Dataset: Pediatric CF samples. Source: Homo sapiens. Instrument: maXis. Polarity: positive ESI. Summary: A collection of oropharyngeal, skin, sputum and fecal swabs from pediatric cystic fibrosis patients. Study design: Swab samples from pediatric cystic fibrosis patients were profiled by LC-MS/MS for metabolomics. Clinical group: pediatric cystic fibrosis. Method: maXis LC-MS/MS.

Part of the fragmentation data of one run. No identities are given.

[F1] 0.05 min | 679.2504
major, >10%: [337.1035 365.1346 366.1371]
minor, <10%: [338.1069 367.1406]

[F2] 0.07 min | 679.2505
major, >10%: [337.1032 365.1346 366.1393]
minor, <10%: [338.1031 367.1396]

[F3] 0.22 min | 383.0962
major, >10%: [105.0337 149.0600 181.0334 199.0438 207.0477 225.0590 355.0979 383.0925]
minor, <10%: [150.0616 189.0397 226.0637 359.2635]

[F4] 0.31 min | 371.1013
major, >10%: [127.0380 147.0413 161.0293 162.0431 173.0298 174.0420 183.0489 184.0482 191.0358 192.0542 200.0429 203.0482 263.0614 281.0752]

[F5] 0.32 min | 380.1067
major, >10%: [191.0378 200.0435 203.0517]
minor, <10%: [146.0238 155.0296 170.0352 173.0262 177.0067 182.0323 192.0423 199.0918 201.0463 209.0529 219.0229]

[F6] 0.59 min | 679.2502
major, >10%: [337.1041 338.1088 365.1343 366.1374]
minor, <10%: [244.1006 337.1604 339.1109 367.1403]

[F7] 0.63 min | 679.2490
major, >10%: [337.1038 365.1343 366.1367]
minor, <10%: [149.0587 243.0945 338.1052 367.1386]

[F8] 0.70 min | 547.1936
major, >10%: [233.0779 337.1030 338.1092]
minor, <10%: [339.1100]

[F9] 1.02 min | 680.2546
major, >10%: [337.1042 338.1087 365.1347 366.1405]
minor, <10%: [123.0418 337.1526 339.1096 367.1439]

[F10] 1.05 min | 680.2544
major, >10%: [337.1025 338.1049 365.1349 366.1392]
minor, <10%: [367.1353 439.9884 485.9828 668.7671]

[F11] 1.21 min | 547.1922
major, >10%: [337.1046 338.1053 339.1046]
minor, <10%: [105.0350 135.0523 149.0628 149.1157 233.0700 322.1902 368.8982 407.8426 431.0711 458.9366 480.9934]

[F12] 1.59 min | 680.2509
major, >10%: [337.1020 365.1349 366.1370]
minor, <10%: [145.0269 234.0812 243.0934 338.1066 339.1178 365.1899 366.2815 367.1447 468.9055 495.9627 621.3583]

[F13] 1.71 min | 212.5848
major, >10%: [105.0332 106.0332 149.0601 199.0425]
minor, <10%: [77.0420 131.9674 137.0610 150.9010 161.0120 168.0648 176.9070 179.0262 200.9787 208.9623]

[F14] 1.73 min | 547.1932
major, >10%: [233.0760 337.1042 338.1082]
minor, <10%: [105.0382 216.0238 314.8696 337.0234 337.0636 344.8823 397.0199 408.0741 417.0903 427.1140 545.3528]

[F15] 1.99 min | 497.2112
major, >10%: [337.1043 338.1042 338.1366]
minor, <10%: [163.1179 182.9951 183.0838 275.0781 279.9722 337.0113 389.6881 416.8926 440.3222]

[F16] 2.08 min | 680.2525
major, >10%: [337.1034 365.1345 366.1372]
minor, <10%: [237.1104 338.1058 339.1056 365.2203 367.1406]

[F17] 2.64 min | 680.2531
major, >10%: [337.1049 365.1344 366.1357]
minor, <10%: [125.0945 187.0694 243.0965 244.0973 338.1077 339.1060 365.2072 367.1374]

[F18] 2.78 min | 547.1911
major, >10%: [233.0742 337.1037 338.1055]
minor, <10%: [149.0587 234.0810 235.0805 238.0684 241.0688 326.9774 334.9339 339.1078 339.9518 365.1314 385.0801]

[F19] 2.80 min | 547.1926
major, >10%: [233.0766 337.1029 338.1075]
minor, <10%: [204.0630 208.9748 232.9339 234.0862 365.1382 366.1304 373.0404 384.1038 419.1284 494.3084 520.8847]

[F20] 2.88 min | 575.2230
major, >10%: [261.1096 337.1037 338.1059 365.1338 366.1364]
minor, <10%: [106.0715 139.0341 149.0619 249.1069 339.1082 374.9855 387.1031 416.3879 434.0799]

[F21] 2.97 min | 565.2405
major, >10%: [251.1242 337.1038 365.1338]
minor, <10%: [125.0601 201.0049 249.1113 252.1346 299.0861 303.0827 305.2925 357.9491 366.1354 367.3022 479.0849]

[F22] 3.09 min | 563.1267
major, >10%: [251.1236 252.1282 337.1040 365.1354]
minor, <10%: [158.9928 178.1203 203.0195 233.9710 237.0224 313.0576 338.1189 351.0562 517.1151 563.1212]

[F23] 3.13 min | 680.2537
major, >10%: [337.1032 365.1336 366.1382]
minor, <10%: [243.0965 338.1082 367.1326]

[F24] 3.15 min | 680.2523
major, >10%: [337.1025 338.1079 365.1341 366.1368]
minor, <10%: [243.0975 339.1097 367.1372]

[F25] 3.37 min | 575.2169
major, >10%: [261.1073 337.1045 365.1348 366.1363]
minor, <10%: [149.0588 209.1085 210.1243 231.1021 233.0861 249.1120 250.1098 262.1064 338.1033 381.1172]

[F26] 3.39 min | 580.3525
major, >10%: [207.0987 265.1403 266.1383 267.1571 337.1044 338.1016 365.1302]
minor, <10%: [208.1008 245.0716 249.1105 264.1202 267.1210 303.1479 333.1240]

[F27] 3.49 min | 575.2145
major, >10%: [149.0582 181.0862 205.0788 261.1116 265.1409 323.1054 337.1006 338.1018 365.1348 366.1410 572.3213 575.2120]
minor, <10%: [235.0815 287.0523]

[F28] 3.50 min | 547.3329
major, >10%: [233.0769 337.1049 338.1049]
minor, <10%: [182.0517 197.1179 205.0474 272.0481 321.1261 339.0971 341.9251 365.1341 401.1652 475.1506 545.2014]

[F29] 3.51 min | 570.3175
major, >10%: [167.0773 181.0441 233.1178 249.1104 259.1070 291.0365 338.1040 570.3153]
minor, <10%: [219.1012 241.0920 242.9764 250.1148 269.1337 339.1147]

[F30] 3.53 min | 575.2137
major, >10%: [149.0630 181.0516 261.1067 265.1358 337.1015 365.1334 366.1402 575.2076]
minor, <10%: [177.0900 221.1141 262.1146 263.1276 338.1058 418.0971]

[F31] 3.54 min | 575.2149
major, >10%: [149.0600 261.1106 265.1353 337.1040 365.1342 366.1398]
minor, <10%: [101.0580 151.0703 157.0912 233.0759 243.0753 263.1228 345.9076 355.1027]

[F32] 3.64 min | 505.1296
major, >10%: [181.0491 182.0525 267.1564 276.0790 337.1113 505.1260]
minor, <10%: [105.0738 162.0277 189.0812 215.0217 233.0637 263.1339 301.1374 371.0637]

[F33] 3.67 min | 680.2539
major, >10%: [337.1028 365.1346 366.1372]
minor, <10%: [338.1059 339.1066 365.2580 367.1409]

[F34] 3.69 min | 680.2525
major, >10%: [337.1041 365.1342 366.1382]
minor, <10%: [338.1063 339.1101 367.1427]

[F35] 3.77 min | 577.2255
major, >10%: [261.1085 265.1393 266.1402 267.1569 337.1055 338.1078 365.1352 366.1430 577.2240]
minor, <10%: [233.0726 263.1248 308.1619 431.1886 575.2096]

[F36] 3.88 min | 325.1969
major, >10%: [95.0902 117.0564 135.0854 325.1967]
minor, <10%: [77.0349 104.9129 135.0424 159.0443 174.0746 176.0490 185.0948 205.0739 248.0377 279.1813]

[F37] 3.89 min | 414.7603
major, >10%: [149.0610 209.0481 227.0554 233.0711 245.0681 247.1045 263.0800 264.0794 386.9998]
minor, <10%: [123.0671 191.1009 228.0639 329.0842 331.2190]

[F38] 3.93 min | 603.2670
major, >10%: [227.0573 245.0701 263.0797 281.0908 365.1342 415.1638 416.1682]
minor, <10%: [264.0875 291.1202 366.1417 417.1702 433.1790 434.1819 569.2100]

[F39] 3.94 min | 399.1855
major, >10%: [105.0322 167.0696 191.0734 193.0710 201.0962 203.1127 211.0882 229.0898 230.0912 245.0685 247.1035 248.0974 249.0991 399.1807]

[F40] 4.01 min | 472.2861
major, >10%: [233.0770 261.1090 262.1152 263.1240 264.1239 265.1378 267.0603 283.0218]
minor, <10%: [200.0654 254.1240 258.0494 265.0946 303.0387 469.2737]

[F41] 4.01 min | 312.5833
major, >10%: [105.0339 149.0591 181.0470 215.0222]
minor, <10%: [107.0467 133.0617 160.9881 197.0113 233.0380 249.0425 267.0527 285.0649 286.0710 295.0515]

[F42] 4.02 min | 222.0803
major, >10%: [105.0331 149.0585 181.0332 199.0446 200.0468 207.0495]
minor, <10%: [121.0320 129.0370 163.0246 164.0221 183.0399 189.0402 201.0391 208.0509]

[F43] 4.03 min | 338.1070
major, >10%: [105.0338 160.9904 179.0006 181.0369 197.0104 207.0534 215.0223 216.0250 267.0525 285.0620]
minor, <10%: [106.0376 163.0259 219.0144 286.0667]

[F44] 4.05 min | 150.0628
major, >10%: [77.0391 105.0339 106.0372]
minor, <10%: [79.0473 81.0335 95.0494 95.1034 104.9545 106.0905 134.0945]

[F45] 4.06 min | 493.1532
major, >10%: [107.0486 133.0650 181.0485 191.1062 233.0774 267.0533 280.0766 281.0666 285.0649 296.0707 297.1452 303.0288 388.1090 459.1351]

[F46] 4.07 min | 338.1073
major, >10%: [105.0340 106.0370 149.0596 160.9914 179.0023 181.0385 197.0120 199.0426 215.0210 216.0268 219.0161 267.0525 285.0627 286.0680]

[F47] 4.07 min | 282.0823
major, >10%: [95.0530 105.0333 106.0342 131.0857 149.0597 150.0663 160.9910 179.0054 199.0470 200.0476 201.0400 215.0220 226.0665 267.0500]

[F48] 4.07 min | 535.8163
major, >10%: [133.0847 166.0922 177.1120 221.1349 232.1291 233.0770 267.0536 283.1698 323.1489 324.1409 325.1897 326.1776 326.2036 337.1075]

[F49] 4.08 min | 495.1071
major, >10%: [107.0503 133.0664 151.0375 153.0548 181.0457 185.0804 197.0122 215.0233 233.0783 249.0428 267.0520 285.0633 303.0305 303.0700]

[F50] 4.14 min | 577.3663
major, >10%: [177.1131 337.1037 365.1349 366.1384]
minor, <10%: [89.0604 133.0859 144.0759 221.1403 233.0760 261.1119 279.1570 309.1908 338.1045 367.1390]

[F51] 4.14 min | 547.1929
major, >10%: [233.0780 337.1031 338.1069]
minor, <10%: [234.0813 339.1101]

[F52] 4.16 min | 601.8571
major, >10%: [89.0610 133.0848 144.0757 166.0910 177.1116 178.1107 188.1028 221.1388 239.1480 283.1741 337.1080 365.1370 407.0536 601.8639]

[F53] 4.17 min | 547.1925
major, >10%: [233.0786 337.1030 338.1068]
minor, <10%: [181.0476 337.0232 339.1029]

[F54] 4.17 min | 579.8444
major, >10%: [177.1109 263.0900 264.0937 267.1548 337.1039 338.1082 365.1390 366.1426]
minor, <10%: [133.0849 221.1384 231.0677 233.0786 267.1190 367.1366]

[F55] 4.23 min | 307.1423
major, >10%: [155.0373 173.0480 191.0574 209.0677]
minor, <10%: [84.9584 97.9698 119.0861 192.0611 193.0911 210.0694 211.0713 227.0765 228.0840 255.0919]

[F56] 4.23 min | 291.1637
major, >10%: [175.0833 193.0913 194.0923 195.0904 209.0689 273.1531]
minor, <10%: [157.0696 179.0022 191.0594 212.0589 213.0945 214.0959 215.0235 231.1051]

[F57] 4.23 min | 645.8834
major, >10%: [133.0861 146.0931 149.0597 166.0917 177.1118 221.1375 232.1198 283.1716 303.0794 305.1328 315.1219 337.1086 643.2377 644.2375]

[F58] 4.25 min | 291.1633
major, >10%: [157.0695 191.0572 193.0926 194.0935 195.0908 209.0687]
minor, <10%: [173.0556 175.0811 176.0781 177.0834 188.0854 215.0171 231.1059 251.0748]

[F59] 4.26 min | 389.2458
major, >10%: [149.0187 149.0625 193.0918 227.0941 255.1387 389.2494]
minor, <10%: [131.0688 141.8870 172.9499 174.0756 194.0201 215.0199 231.0746 329.1492]

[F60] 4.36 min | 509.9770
major, >10%: [133.0848 149.0598 235.1238 269.0812 297.1735 317.0927 329.0894 335.1343 337.1000 338.1050 355.0980 356.1034 507.2570 508.2962]
